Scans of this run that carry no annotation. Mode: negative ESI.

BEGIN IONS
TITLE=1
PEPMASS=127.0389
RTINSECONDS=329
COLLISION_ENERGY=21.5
83.0487 999
127.0397 620
END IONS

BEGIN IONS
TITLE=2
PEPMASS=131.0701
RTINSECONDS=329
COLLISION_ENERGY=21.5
85.0644 65
87.0440 225
98.9377 70
99.9244 424
113.9249 999
131.0701 150
END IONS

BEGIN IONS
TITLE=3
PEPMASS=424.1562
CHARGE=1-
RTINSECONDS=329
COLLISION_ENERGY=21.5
99.9244 603
100.9322 170
104.0557 31
115.9193 377
116.9273 57
144.9224 496
193.9525 30
228.9386 34
278.2104 36
378.0375 32
379.1583 999
END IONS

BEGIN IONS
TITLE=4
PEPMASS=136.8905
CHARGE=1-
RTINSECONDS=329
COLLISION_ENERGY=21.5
52.9145 14
60.9862 12
93.0332 91
99.9238 14
136.8906 999
END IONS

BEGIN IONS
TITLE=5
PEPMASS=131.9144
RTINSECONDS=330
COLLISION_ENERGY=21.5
70.8978 37
99.9244 81
100.9322 61
115.9194 999
END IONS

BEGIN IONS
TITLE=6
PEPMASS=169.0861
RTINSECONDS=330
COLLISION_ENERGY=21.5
69.0276 37
71.0487 62
97.0643 70
125.0597 74
125.0959 999
169.0861 345
END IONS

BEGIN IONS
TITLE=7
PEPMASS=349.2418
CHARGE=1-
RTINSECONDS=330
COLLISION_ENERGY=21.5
53.1659 19
55.8270 19
65.5340 18
70.8303 130
71.1812 20
75.2296 20
87.6520 18
114.1936 22
141.9522 23
146.5582 23
172.4994 19
181.6685 21
206.8482 19
237.6106 22
349.2421 999
END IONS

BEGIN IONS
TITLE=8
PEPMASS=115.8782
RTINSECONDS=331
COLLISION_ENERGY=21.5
70.6810 117
99.9243 999
END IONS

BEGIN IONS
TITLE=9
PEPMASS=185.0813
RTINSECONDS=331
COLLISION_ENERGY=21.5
53.0324 77
125.0959 274
140.8986 361
141.0911 999
150.1196 86
156.8936 558
185.0812 853
END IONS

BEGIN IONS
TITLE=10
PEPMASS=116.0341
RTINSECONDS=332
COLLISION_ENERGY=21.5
69.4704 286
99.9244 999
100.9247 59
END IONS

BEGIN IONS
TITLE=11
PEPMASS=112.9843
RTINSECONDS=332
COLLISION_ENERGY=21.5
68.9943 999
112.9843 103
END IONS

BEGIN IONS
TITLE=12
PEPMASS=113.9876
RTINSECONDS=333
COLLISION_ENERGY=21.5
68.9942 999
69.9976 858
97.9299 410
113.9877 180
END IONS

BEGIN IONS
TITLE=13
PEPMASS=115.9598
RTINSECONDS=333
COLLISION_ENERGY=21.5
99.9243 999
115.9573 51
END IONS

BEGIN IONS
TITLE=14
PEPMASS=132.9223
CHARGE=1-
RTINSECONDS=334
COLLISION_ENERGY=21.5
100.9322 90
115.9194 999
116.9197 47
132.9222 196
END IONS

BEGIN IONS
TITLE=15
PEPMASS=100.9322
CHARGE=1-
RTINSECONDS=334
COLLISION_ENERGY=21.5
99.9244 264
100.8966 5
100.9025 7
100.9247 225
100.9322 999
100.9649 6
END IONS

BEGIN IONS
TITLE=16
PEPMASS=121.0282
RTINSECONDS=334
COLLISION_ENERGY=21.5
70.0316 138
70.0360 79
94.0282 35
121.0282 999
END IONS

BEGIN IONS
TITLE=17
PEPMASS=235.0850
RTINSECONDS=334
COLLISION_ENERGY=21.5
54.8948 333
90.9322 528
103.9188 533
128.9843 351
145.0159 999
146.9588 740
164.1197 345
199.8511 908
END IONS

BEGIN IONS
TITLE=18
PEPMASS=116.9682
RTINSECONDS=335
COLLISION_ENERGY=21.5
73.0279 54
99.9244 999
100.9246 159
116.9667 54
END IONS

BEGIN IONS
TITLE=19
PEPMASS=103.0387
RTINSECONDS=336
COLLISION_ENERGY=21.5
57.0331 999
59.0487 170
99.9242 205
100.9243 854
103.0385 413
END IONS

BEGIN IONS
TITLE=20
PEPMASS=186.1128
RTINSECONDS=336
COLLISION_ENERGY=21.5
70.9388 85
70.9428 72
120.0036 27
125.0959 632
139.8887 34
142.8972 41
158.8928 48
186.1127 999
END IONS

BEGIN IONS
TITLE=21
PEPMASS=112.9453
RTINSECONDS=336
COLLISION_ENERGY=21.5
68.9942 999
END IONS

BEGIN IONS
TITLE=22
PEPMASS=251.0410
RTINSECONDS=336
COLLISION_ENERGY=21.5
112.9840 508
129.0179 999
134.9863 593
219.1017 283
END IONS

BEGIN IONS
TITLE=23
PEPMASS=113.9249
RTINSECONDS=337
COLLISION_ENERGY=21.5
68.9943 195
69.9976 182
97.9299 102
113.9249 999
END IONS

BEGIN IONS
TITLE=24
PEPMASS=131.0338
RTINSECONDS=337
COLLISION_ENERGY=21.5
70.9388 214
85.0644 75
87.0436 153
98.9373 33
99.9243 344
113.9249 999
131.0335 98
END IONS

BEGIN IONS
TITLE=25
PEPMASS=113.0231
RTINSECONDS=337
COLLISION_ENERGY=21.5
68.9943 999
END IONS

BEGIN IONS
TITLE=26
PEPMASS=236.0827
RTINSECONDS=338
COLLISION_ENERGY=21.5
91.9298 183
101.9302 107
103.9190 470
145.9298 149
146.9377 210
165.0674 106
174.0088 250
176.0245 758
178.0399 999
236.0830 252
END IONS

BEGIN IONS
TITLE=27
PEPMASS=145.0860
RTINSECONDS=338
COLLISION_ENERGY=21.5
99.9243 57
100.9322 781
101.9325 93
115.9194 999
116.9195 104
116.9274 49
END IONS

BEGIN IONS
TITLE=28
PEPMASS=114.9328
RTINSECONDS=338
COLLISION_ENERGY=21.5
68.9942 77
97.9300 105
99.9243 775
114.9327 999
END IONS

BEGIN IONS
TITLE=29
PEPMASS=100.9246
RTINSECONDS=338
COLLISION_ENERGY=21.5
99.9244 297
100.8966 6
100.9029 6
100.9246 294
100.9322 999
100.9645 7
END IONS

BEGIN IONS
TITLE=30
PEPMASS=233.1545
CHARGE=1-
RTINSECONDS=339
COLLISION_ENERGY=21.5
52.9985 6
83.0489 7
99.0073 7
127.0384 7
129.0179 12
159.0651 9
233.1544 999
END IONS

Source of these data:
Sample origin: Solanum lycopersicum
Acquired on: Thermo Q Exactive Plus Orbitrap
Preparation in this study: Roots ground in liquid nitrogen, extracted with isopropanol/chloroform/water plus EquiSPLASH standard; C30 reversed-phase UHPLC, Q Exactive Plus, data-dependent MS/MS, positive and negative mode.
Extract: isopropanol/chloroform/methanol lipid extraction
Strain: Moneymaker
Material: roots
Method: C30 reversed phase, negative mode
Treatment: hypoxia (48 h waterlogging)
Data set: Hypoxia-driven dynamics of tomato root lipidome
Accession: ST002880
